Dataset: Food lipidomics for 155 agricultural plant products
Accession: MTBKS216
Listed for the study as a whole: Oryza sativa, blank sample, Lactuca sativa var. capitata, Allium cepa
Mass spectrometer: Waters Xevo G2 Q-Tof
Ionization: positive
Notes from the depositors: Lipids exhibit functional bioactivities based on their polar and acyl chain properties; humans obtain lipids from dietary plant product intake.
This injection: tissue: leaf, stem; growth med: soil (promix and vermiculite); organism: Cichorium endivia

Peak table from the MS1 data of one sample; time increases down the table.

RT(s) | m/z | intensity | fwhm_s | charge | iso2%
624 | 696.478 | 3.0e2 | 3 | - | -
624 | 1206.035 | 4.8e2 | 3 | - | -
624 | 960.880 | 3.7e2 | 2 | - | -
624 | 114.093 | 3.6e2 | 2 | - | -
624 | 717.510 | 3.3e2 | 3 | - | -
624 | 1321.244 | 3.1e2 | 2 | 1 | -
625 | 893.542 | 4.6e2 | 2 | - | -
625 | 111.091 | 4.1e2 | 7 | - | -
625 | 697.471 | 3.6e2 | 6 | - | -
625 | 716.533 | 3.1e2 | 3 | - | -
625 | 190.960 | 5.7e2 | 5 | - | -
625 | 537.447 | 4.7e2 | 1 | - | -
625 | 691.497 | 3.8e2 | 3 | - | -
625 | 1206.060 | 6.8e2 | 2 | - | -
625 | 978.708 | 3.8e2 | 3 | - | -
625 | 666.699 | 3.7e2 | 3 | - | -
625 | 427.365 | 3.1e2 | 3 | - | -
626 | 928.868 | 7.0e2 | 5 | 1 | -
626 | 871.553 | 6.5e2 | 3 | - | -
626 | 712.472 | 8.0e2 | 4 | - | -
626 | 976.719 | 4.4e2 | 4 | - | -
626 | 871.586 | 1.2e3 | 3 | - | -
627 | 977.700 | 5.4e2 | 5 | - | -
627 | 392.276 | 3.8e2 | 2 | - | -
627 | 536.447 | 3.7e2 | 2 | - | -
627 | 713.482 | 2.9e2 | 2 | - | -
627 | 149.932 | 1.0e3 | 3 | - | -
627 | 975.718 | 4.9e2 | 3 | - | -
627 | 913.853 | 4.7e2 | 5 | - | -
627 | 715.506 | 4.6e2 | 4 | - | -
627 | 710.471 | 4.2e2 | 1 | - | -
627 | 188.956 | 5.6e2 | 4 | - | -
627 | 716.521 | 4.0e2 | 2 | - | -
627 | 575.497 | 4.8e2 | 4 | - | -
627 | 688.500 | 4.6e2 | 4 | - | -
627 | 1321.247 | 3.0e2 | 2 | - | -
627 | 912.825 | 3.0e2 | 2 | - | -
628 | 927.865 | 5.9e2 | 3 | - | -
628 | 907.520 | 4.2e2 | 3 | - | -
628 | 409.383 | 4.2e2 | 1 | - | -
628 | 170.129 | 1.1e3 | 18 | 1 | -
628 | 392.292 | 5.0e2 | 2 | - | -
629 | 894.555 | 4.2e2 | 3 | - | -
629 | 912.871 | 5.3e2 | 2 | - | -
629 | 888.872 | 3.5e2 | 2 | - | -
629 | 575.516 | 3.0e2 | 3 | - | -
629 | 912.848 | 8.2e2 | 2 | - | -
629 | 716.510 | 5.1e2 | 2 | - | -
629 | 207.158 | 4.5e2 | 2 | - | -
629 | 927.852 | 3.6e2 | 3 | - | -
629 | 1322.265 | 3.2e2 | 2 | - | -
629 | 758.564 | 3.0e2 | 1 | - | -
629 | 714.517 | 1.1e3 | 4 | - | -
630 | 888.826 | 9.3e2 | 3 | - | -
630 | 713.494 | 6.9e2 | 2 | - | -
630 | 929.887 | 3.2e2 | 2 | - | -
630 | 149.929 | 9.4e2 | 3 | - | -
630 | 188.959 | 8.0e2 | 11 | - | -
630 | 536.431 | 6.0e2 | 10 | - | -
630 | 199.169 | 3.1e2 | 2 | - | -
630 | 758.581 | 3.0e2 | 2 | - | -
631 | 690.505 | 1.1e3 | 20 | 1 | -
631 | 1220.037 | 7.2e2 | 1 | - | -
631 | 536.441 | 6.0e2 | 4 | - | -
631 | 169.134 | 5.2e2 | 3 | - | -
631 | 129.100 | 3.8e2 | 1 | - | -
631 | 279.158 | 3.3e2 | 2 | - | -
631 | 139.122 | 3.5e2 | 8 | - | -
631 | 575.503 | 3.1e2 | 4 | - | -
631 | 693.442 | 3.0e2 | 2 | - | -
632 | 409.379 | 4.8e2 | 3 | - | -
632 | 392.285 | 3.5e2 | 1 | - | -
632 | 391.272 | 9.6e2 | 4 | - | -
633 | 691.490 | 3.6e2 | 2 | - | -
633 | 719.458 | 3.5e2 | 7 | - | -
633 | 673.481 | 3.9e2 | 4 | - | -
633 | 1322.238 | 3.5e2 | 8 | - | -
633 | 893.544 | 6.3e2 | 4 | - | -
633 | 715.516 | 5.0e2 | 2 | - | -
633 | 241.203 | 3.6e2 | 4 | - | -
633 | 575.512 | 3.3e2 | 4 | - | -
634 | 118.084 | 5.3e2 | 1 | - | -
634 | 695.463 | 5.0e2 | 2 | - | -
634 | 129.104 | 3.7e2 | 3 | - | -
634 | 756.558 | 3.6e2 | 2 | - | -
634 | 167.037 | 4.0e2 | 3 | - | -
634 | 758.566 | 4.0e2 | 4 | - | -
634 | 118.088 | 3.7e2 | 1 | - | -
634 | 907.506 | 3.2e2 | 1 | - | -
634 | 391.281 | 1.5e3 | 3 | - | -
634 | 715.498 | 4.1e2 | 3 | - | -
634 | 537.441 | 4.0e2 | 3 | - | -
634 | 575.499 | 3.4e2 | 2 | - | -
634 | 873.584 | 3.2e2 | 2 | - | -
635 | 716.533 | 4.0e2 | 2 | - | -
635 | 719.470 | 3.7e2 | 5 | - | -
635 | 139.121 | 4.1e2 | 2 | - | -
635 | 125.108 | 5.1e2 | 1 | - | -
635 | 695.453 | 4.1e2 | 2 | - | -
635 | 715.525 | 3.3e2 | 2 | - | -
635 | 697.478 | 3.1e2 | 3 | - | -
636 | 1220.002 | 4.1e2 | 2 | - | -
636 | 714.495 | 1.0e3 | 8 | - | -
636 | 712.485 | 6.7e2 | 2 | - | -
637 | 149.023 | 7.5e2 | 7 | - | -
637 | 713.484 | 4.9e2 | 2 | - | -
637 | 895.547 | 5.6e2 | 1 | - | -
637 | 1321.217 | 3.0e2 | 4 | - | -
637 | 391.272 | 6.0e2 | 1 | - | -
637 | 715.501 | 3.7e2 | 4 | - | -
637 | 673.492 | 3.4e2 | 2 | - | -
637 | 392.282 | 5.8e2 | 1 | - | -
637 | 893.535 | 4.6e2 | 5 | - | -
637 | 241.200 | 4.1e2 | 1 | - | -
637 | 717.452 | 4.1e2 | 1 | - | -
637 | 575.498 | 3.6e2 | 2 | - | -
638 | 716.507 | 4.1e2 | 3 | - | -
638 | 872.572 | 7.2e2 | 5 | - | -
638 | 894.546 | 4.4e2 | 2 | - | -
638 | 128.105 | 3.4e2 | 1 | - | -
638 | 111.093 | 3.2e2 | 5 | - | -
639 | 409.384 | 8.3e2 | 4 | - | -
639 | 183.149 | 3.4e2 | 2 | - | -
639 | 871.563 | 1.3e3 | 6 | - | -
639 | 714.507 | 1.2e3 | 10 | - | -
639 | 171.141 | 3.8e2 | 2 | - | -
639 | 688.490 | 5.1e2 | 2 | - | -
639 | 279.163 | 3.8e2 | 8 | - | -
639 | 190.958 | 7.1e2 | 3 | - | -
639 | 169.141 | 3.8e2 | 2 | - | -
639 | 689.484 | 3.6e2 | 2 | - | -
639 | 575.508 | 3.6e2 | 1 | - | -
639 | 894.534 | 3.4e2 | 4 | - | -
640 | 391.291 | 1.0e3 | 2 | - | -
640 | 712.487 | 8.4e2 | 5 | 1 | -
640 | 697.481 | 3.9e2 | 4 | - | -
640 | 392.293 | 4.4e2 | 4 | - | -
640 | 1128.101 | 4.3e2 | 1 | - | -
641 | 149.023 | 8.2e2 | 7 | - | -
641 | 719.466 | 4.7e2 | 3 | 1 | -
641 | 149.932 | 9.2e2 | 18 | - | -
641 | 871.549 | 8.2e2 | 1 | - | -
641 | 279.159 | 3.9e2 | 3 | - | -
641 | 130.049 | 3.4e2 | 2 | - | -
641 | 188.960 | 9.0e2 | 2 | - | -
641 | 695.453 | 3.8e2 | 2 | - | -
642 | 872.560 | 5.1e2 | 2 | - | -
642 | 1218.935 | 4.0e2 | 2 | - | -
642 | 409.372 | 3.5e2 | 3 | - | -
642 | 155.117 | 6.7e2 | 2 | - | -
642 | 780.556 | 3.2e2 | 2 | - | -
642 | 409.390 | 5.8e2 | 2 | - | -
642 | 716.524 | 5.6e2 | 2 | - | -
642 | 536.434 | 4.6e2 | 3 | - | -
642 | 688.484 | 4.8e2 | 5 | - | -
643 | 871.578 | 1.1e3 | 2 | - | -
643 | 279.155 | 3.7e2 | 2 | - | -
643 | 575.508 | 3.5e2 | 2 | - | -
643 | 871.566 | 1.4e3 | 2 | - | -
643 | 691.507 | 4.6e2 | 3 | - | -
643 | 575.480 | 3.6e2 | 2 | - | -
643 | 713.490 | 3.0e2 | 2 | - | -
643 | 392.282 | 5.1e2 | 2 | - | -
643 | 1127.059 | 1.4e3 | 5 | - | -
644 | 716.534 | 3.3e2 | 3 | - | -
644 | 695.450 | 3.0e2 | 1 | - | -
644 | 758.555 | 2.9e2 | 4 | - | -
644 | 893.541 | 5.8e2 | 5 | - | -
644 | 1129.069 | 5.3e2 | 4 | - | -
644 | 713.504 | 3.6e2 | 2 | - | -
645 | 139.123 | 5.1e2 | 2 | - | -
645 | 712.511 | 6.6e2 | 3 | - | -
645 | 690.486 | 8.7e2 | 2 | - | -
645 | 756.562 | 5.9e2 | 2 | - | -
645 | 688.499 | 3.3e2 | 3 | - | -
646 | 871.577 | 1.3e3 | 6 | - | -
646 | 872.605 | 6.2e2 | 2 | - | -
646 | 536.438 | 5.9e2 | 3 | - | -
646 | 758.573 | 5.7e2 | 2 | - | -
646 | 782.560 | 4.0e2 | 2 | 1 | -
646 | 872.594 | 5.0e2 | 2 | 1 | -
646 | 183.149 | 3.1e2 | 4 | - | -
646 | 690.515 | 8.7e2 | 4 | - | -
646 | 714.504 | 1.2e3 | 3 | 1 | -
646 | 697.467 | 5.4e2 | 2 | - | -
646 | 429.366 | 3.4e2 | 4 | - | -
647 | 537.445 | 5.2e2 | 1 | - | -
647 | 427.385 | 3.3e2 | 4 | - | -
647 | 872.566 | 6.8e2 | 2 | - | -
647 | 392.286 | 4.3e2 | 2 | - | -
647 | 125.108 | 3.6e2 | 5 | - | -
647 | 690.504 | 1.2e3 | 2 | - | -
648 | 241.202 | 7.0e2 | 2 | - | -
648 | 409.387 | 4.6e2 | 5 | - | -
648 | 782.561 | 3.2e2 | 2 | - | -
648 | 128.108 | 3.1e2 | 4 | - | -
648 | 167.029 | 4.8e2 | 4 | - | -
648 | 575.505 | 4.1e2 | 3 | - | -
648 | 1234.138 | 4.0e2 | 2 | - | -
648 | 153.092 | 3.8e2 | 2 | - | -
649 | 691.504 | 5.5e2 | 3 | - | -
649 | 715.492 | 3.0e2 | 2 | - | -
649 | 111.092 | 4.7e2 | 8 | - | -
649 | 167.034 | 3.2e2 | 1 | - | -
649 | 536.436 | 5.8e2 | 2 | 1 | -
649 | 719.466 | 3.4e2 | 2 | - | -
649 | 716.532 | 3.1e2 | 1 | - | -
649 | 338.345 | 3.0e2 | 2 | - | -
650 | 169.127 | 3.3e2 | 3 | - | -
650 | 780.553 | 3.0e2 | 3 | - | -
650 | 712.467 | 7.6e2 | 2 | - | -
650 | 118.088 | 3.5e2 | 1 | - | -
651 | 169.135 | 7.6e2 | 7 | - | -
651 | 872.604 | 4.6e2 | 2 | 1 | -
651 | 199.171 | 3.2e2 | 1 | - | -
651 | 536.427 | 6.8e2 | 2 | - | -
651 | 690.501 | 9.7e2 | 1 | - | -
651 | 1233.092 | 9.5e2 | 6 | 1 | -
652 | 714.504 | 1.1e3 | 8 | - | -
652 | 691.515 | 5.6e2 | 2 | - | -
652 | 713.488 | 3.7e2 | 2 | - | -
652 | 713.500 | 5.3e2 | 2 | - | -
652 | 129.100 | 5.1e2 | 2 | - | -
652 | 715.518 | 3.3e2 | 3 | - | -
652 | 697.468 | 3.3e2 | 3 | - | -
652 | 338.340 | 5.5e2 | 2 | - | -
652 | 893.543 | 4.2e2 | 6 | - | -
652 | 207.159 | 3.3e2 | 1 | - | -
653 | 139.124 | 3.3e2 | 9 | - | -
653 | 128.107 | 4.6e2 | 2 | - | -
653 | 599.509 | 2.9e2 | 2 | - | -
653 | 712.481 | 8.1e2 | 2 | - | -
653 | 279.160 | 6.1e2 | 2 | - | -
653 | 1235.084 | 5.3e2 | 2 | 1 | -
654 | 716.513 | 4.2e2 | 2 | 1 | -
654 | 688.490 | 3.0e2 | 3 | - | -
655 | 188.954 | 6.4e2 | 3 | - | -
655 | 391.279 | 1.4e3 | 1 | - | -
655 | 714.497 | 1.2e3 | 4 | - | -
655 | 190.960 | 6.8e2 | 3 | - | -
655 | 207.158 | 3.7e2 | 1 | - | -
655 | 170.130 | 1.1e3 | 10 | - | -
655 | 872.567 | 7.4e2 | 3 | 1 | -
655 | 409.383 | 3.8e2 | 3 | - | -
656 | 118.089 | 3.4e2 | 3 | - | -
656 | 716.528 | 4.6e2 | 2 | - | -
656 | 241.189 | 3.8e2 | 1 | - | -
656 | 392.289 | 3.4e2 | 2 | - | -
656 | 894.555 | 3.3e2 | 4 | - | -
656 | 158.154 | 3.8e2 | 2 | - | -
656 | 575.505 | 3.7e2 | 6 | - | -
657 | 536.436 | 6.7e2 | 3 | - | -
657 | 1234.094 | 4.0e2 | 3 | - | -
657 | 955.890 | 3.6e2 | 2 | - | -
657 | 690.503 | 9.8e2 | 5 | 1 | -
657 | 688.473 | 4.6e2 | 2 | - | -
657 | 1234.070 | 4.5e2 | 7 | - | -
657 | 758.574 | 3.9e2 | 2 | - | -
657 | 716.511 | 4.5e2 | 3 | - | -
657 | 697.476 | 3.5e2 | 2 | - | -
658 | 111.093 | 5.7e2 | 1 | - | -
658 | 871.571 | 1.4e3 | 6 | - | -
658 | 688.491 | 6.2e2 | 3 | - | -
658 | 171.146 | 3.4e2 | 2 | - | -
658 | 915.866 | 9.3e2 | 2 | - | -
658 | 190.958 | 7.6e2 | 5 | - | -
658 | 722.778 | 3.7e2 | 2 | - | -
658 | 1248.091 | 5.0e2 | 2 | - | -
658 | 722.766 | 3.3e2 | 4 | - | -
659 | 1247.062 | 7.0e2 | 7 | - | -
659 | 167.030 | 4.0e2 | 2 | - | -
659 | 147.934 | 1.4e3 | 2 | - | -
659 | 758.572 | 4.0e2 | 2 | - | -
659 | 691.523 | 3.5e2 | 3 | - | -
659 | 188.959 | 7.8e2 | 3 | - | -
659 | 893.543 | 6.8e2 | 2 | 1 | 14
659 | 183.151 | 4.4e2 | 2 | - | -
660 | 782.558 | 3.4e2 | 4 | - | -
660 | 111.089 | 3.7e2 | 1 | - | -
660 | 188.955 | 9.0e2 | 2 | - | -
660 | 170.126 | 8.1e2 | 3 | - | -
660 | 1247.087 | 5.5e2 | 2 | - | -
660 | 716.522 | 4.4e2 | 2 | - | -
661 | 714.510 | 1.2e3 | 4 | 1 | -
661 | 392.285 | 5.9e2 | 2 | - | -
661 | 914.877 | 5.1e2 | 2 | - | -
661 | 915.876 | 4.9e2 | 2 | - | -
662 | 695.458 | 5.6e2 | 1 | - | -
662 | 713.494 | 3.3e2 | 1 | - | -
662 | 190.961 | 6.6e2 | 3 | - | -
662 | 1248.069 | 6.0e2 | 5 | - | -
662 | 279.159 | 3.6e2 | 8 | - | -
662 | 111.092 | 5.8e2 | 1 | - | -
662 | 885.539 | 5.8e2 | 1 | - | -
662 | 1386.267 | 5.6e2 | 2 | - | -
662 | 427.383 | 3.3e2 | 4 | - | -
662 | 782.568 | 3.2e2 | 2 | - | -
662 | 114.091 | 3.1e2 | 3 | - | -
663 | 188.960 | 9.0e2 | 2 | - | -
663 | 719.468 | 3.8e2 | 2 | - | -
663 | 139.122 | 3.8e2 | 2 | - | -
663 | 575.487 | 3.1e2 | 2 | - | -
663 | 149.025 | 8.9e2 | 7 | - | -
663 | 712.478 | 6.0e2 | 1 | - | -
663 | 893.533 | 6.1e2 | 4 | - | -
664 | 758.570 | 3.4e2 | 3 | - | -
664 | 714.505 | 9.3e2 | 4 | - | -
664 | 170.131 | 8.1e2 | 2 | - | -
664 | 139.117 | 5.6e2 | 2 | - | -
664 | 720.461 | 2.9e2 | 1 | - | -
664 | 756.548 | 2.9e2 | 3 | - | -
664 | 169.137 | 8.3e2 | 3 | - | -
664 | 575.510 | 3.8e2 | 2 | - | -
664 | 713.503 | 2.9e2 | 2 | - | -
665 | 537.426 | 3.4e2 | 2 | - | -
665 | 712.510 | 3.1e2 | 3 | - | -
665 | 207.158 | 3.1e2 | 4 | - | -
665 | 893.551 | 3.4e2 | 3 | - | -
665 | 199.173 | 2.9e2 | 2 | - | -
665 | 872.589 | 6.4e2 | 2 | - | -
665 | 241.202 | 3.3e2 | 3 | - | -
666 | 170.132 | 8.4e2 | 5 | - | -
666 | 712.479 | 4.9e2 | 4 | 1 | -
666 | 155.118 | 3.0e2 | 6 | - | -
667 | 688.489 | 3.9e2 | 3 | - | -
667 | 125.105 | 3.3e2 | 2 | - | -
667 | 190.961 | 6.8e2 | 4 | - | -
667 | 894.548 | 3.7e2 | 8 | - | -
668 | 690.505 | 1.2e3 | 10 | - | -
668 | 188.960 | 7.0e2 | 4 | - | -
668 | 536.424 | 5.2e2 | 2 | - | -
668 | 689.480 | 3.4e2 | 3 | - | -
668 | 696.463 | 3.0e2 | 2 | - | -
668 | 147.930 | 7.5e2 | 2 | - | -
668 | 575.499 | 4.6e2 | 3 | - | -
668 | 893.555 | 4.1e2 | 2 | - | -
668 | 241.206 | 3.5e2 | 6 | - | -
668 | 199.171 | 3.1e2 | 4 | - | -
668 | 128.108 | 3.2e2 | 4 | - | -
669 | 871.574 | 1.1e3 | 8 | 1 | -
669 | 872.555 | 8.3e2 | 2 | - | -
669 | 167.026 | 3.6e2 | 3 | - | -
669 | 125.112 | 3.1e2 | 4 | - | -
669 | 715.502 | 4.9e2 | 4 | - | -
669 | 241.201 | 4.8e2 | 4 | - | -
669 | 392.282 | 3.2e2 | 3 | - | -
669 | 111.094 | 6.2e2 | 2 | - | -
669 | 713.504 | 3.6e2 | 4 | - | -
670 | 893.538 | 7.3e2 | 2 | - | -
670 | 190.957 | 6.1e2 | 2 | - | -
670 | 139.124 | 4.1e2 | 2 | - | -
670 | 536.447 | 5.4e2 | 2 | - | -
670 | 111.091 | 3.1e2 | 4 | - | -
670 | 147.932 | 1.1e3 | 4 | - | -
671 | 114.093 | 3.0e2 | 3 | - | -
671 | 129.102 | 6.7e2 | 1 | - | -
671 | 125.109 | 2.9e2 | 6 | - | -
671 | 690.514 | 7.9e2 | 2 | - | -
671 | 688.493 | 4.0e2 | 5 | - | -
672 | 690.506 | 9.7e2 | 3 | - | -
672 | 392.286 | 5.1e2 | 6 | - | -
672 | 183.142 | 4.5e2 | 3 | - | -
672 | 279.164 | 5.7e2 | 3 | - | -
672 | 279.095 | 4.4e2 | 2 | - | -
672 | 409.381 | 3.7e2 | 4 | - | -
672 | 149.936 | 8.0e2 | 4 | - | -
672 | 716.522 | 6.6e2 | 2 | - | -
672 | 711.471 | 3.8e2 | 2 | - | -
673 | 695.474 | 5.4e2 | 2 | - | -
673 | 171.153 | 4.2e2 | 1 | - | -
673 | 893.544 | 5.5e2 | 4 | - | -
673 | 536.436 | 4.5e2 | 4 | - | -
673 | 871.567 | 9.7e2 | 2 | - | -
673 | 714.506 | 1.1e3 | 8 | - | -
673 | 188.961 | 9.1e2 | 2 | - | -
673 | 689.498 | 3.5e2 | 2 | - | -
674 | 712.491 | 8.8e2 | 9 | - | -
675 | 536.444 | 3.0e2 | 3 | - | -
675 | 170.132 | 1.1e3 | 5 | - | -
675 | 690.497 | 7.1e2 | 2 | - | -
675 | 713.481 | 3.9e2 | 1 | - | -
675 | 872.568 | 6.4e2 | 5 | - | -
675 | 691.511 | 4.9e2 | 4 | - | -
675 | 125.107 | 4.7e2 | 4 | - | -
675 | 715.509 | 4.2e2 | 1 | - | -
675 | 719.440 | 3.2e2 | 2 | - | -
676 | 409.374 | 4.3e2 | 3 | - | -
676 | 688.490 | 5.0e2 | 2 | 1 | -
676 | 139.120 | 3.2e2 | 5 | - | -
677 | 1244.040 | 4.9e2 | 1 | - | -
677 | 714.491 | 9.8e2 | 3 | - | -
677 | 716.530 | 3.6e2 | 4 | - | -
677 | 139.123 | 3.6e2 | 2 | - | -
678 | 871.554 | 5.9e2 | 2 | - | -
678 | 338.342 | 4.2e2 | 3 | - | -
678 | 872.592 | 5.8e2 | 5 | - | -
678 | 691.509 | 3.4e2 | 3 | - | -
678 | 151.123 | 5.9e2 | 2 | - | -
678 | 695.468 | 4.3e2 | 5 | - | -
679 | 894.541 | 4.9e2 | 1 | - | -
